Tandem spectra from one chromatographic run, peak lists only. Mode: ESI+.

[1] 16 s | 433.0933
{"ms2": [[80.948,6],[104.992,5],[138.908,6],[140.901,4],[177.014,4],[203.055,9],[267.045,78],[268.048,6],[365.107,100],[366.108,13]]}

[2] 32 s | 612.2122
{"ms2": [[85.030,5],[127.039,29],[183.067,14],[193.048,11],[207.066,6],[225.079,12],[235.059,11],[236.064,8],[243.086,18],[244.092,6],[253.071,32],[271.082,100],[272.085,15],[289.092,9],[293.065,24],[311.074,13],[371.077,7],[433.135,13],[455.117,83]]}

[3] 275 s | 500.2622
{"ms2": [[104.107,27],[184.074,100],[185.078,9],[210.091,4],[222.091,8],[256.096,15],[312.121,30],[313.129,6],[326.135,9],[368.182,6],[369.199,6],[423.237,11],[451.231,9],[466.257,15]]}

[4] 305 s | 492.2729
{"ms2": [[104.107,26],[124.999,9],[184.074,100],[185.074,4],[474.253,4],[492.272,17]]}

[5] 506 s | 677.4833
{"ms2": [[677.373,5],[677.479,100]]}

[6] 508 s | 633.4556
{"ms2": [[134.090,2],[633.455,100]]}

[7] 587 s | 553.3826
{"ms2": [[284.814,4],[550.628,24],[551.631,9],[553.382,100]]}

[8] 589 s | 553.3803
{"ms2": [[173.156,4],[550.626,11],[551.642,5],[553.381,100]]}

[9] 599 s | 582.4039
{"ms2": [[558.019,5],[582.403,100]]}

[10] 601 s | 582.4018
{"ms2": [[582.404,100]]}

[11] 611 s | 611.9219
{"ms2": [[173.153,7],[611.925,100]]}

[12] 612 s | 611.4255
{"ms2": [[611.422,100],[611.924,80]]}

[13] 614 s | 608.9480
{"ms2": [[190.907,100],[203.047,93]]}

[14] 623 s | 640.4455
{"ms2": [[190.903,5],[284.809,3],[640.448,100]]}

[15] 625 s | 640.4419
{"ms2": [[203.057,2],[284.815,3],[640.444,100]]}

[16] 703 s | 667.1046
{"ms2": [[651.433,15],[667.106,100]]}

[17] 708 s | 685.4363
{"ms2": [[685.240,1],[685.436,100]]}

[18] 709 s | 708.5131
{"ms2": [[439.208,10],[440.208,5],[495.267,58],[496.269,20],[551.328,80],[552.334,36],[553.337,6],[607.391,99],[608.396,54],[609.404,9],[663.455,100],[664.458,37],[665.456,8],[705.472,5]]}

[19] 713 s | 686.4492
{"ms2": [[423.262,6],[452.294,4],[533.333,5],[539.853,4],[671.117,5],[686.448,100]]}

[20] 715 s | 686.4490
{"ms2": [[670.780,4],[671.121,4],[684.443,4],[686.451,100]]}

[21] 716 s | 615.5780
{"ms2": [[559.508,5],[615.579,100]]}

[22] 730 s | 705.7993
{"ms2": [[533.336,5],[686.792,5],[690.115,7],[705.799,100]]}

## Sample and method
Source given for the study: food fermentation metagenome
Acquired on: maXis
Study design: Untargeted LC-MS/MS metabolomics of a plate of fermented food samples (pickles, yogurt, tempeh, miso, bread, chocolate, salami and others) from the Global FoodOmics project. Samples are ethanol extracts with no designed treatment comparison; foods differ by type.
Preparation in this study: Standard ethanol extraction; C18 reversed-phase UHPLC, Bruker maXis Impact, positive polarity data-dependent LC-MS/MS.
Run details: method: maXis Impact, C18 RP-UHPLC, positive mode LC-MS/MS; dose: 10 uL injection; extract: ethanol
Title: GFOP - Food - Plate4 fermented
Repository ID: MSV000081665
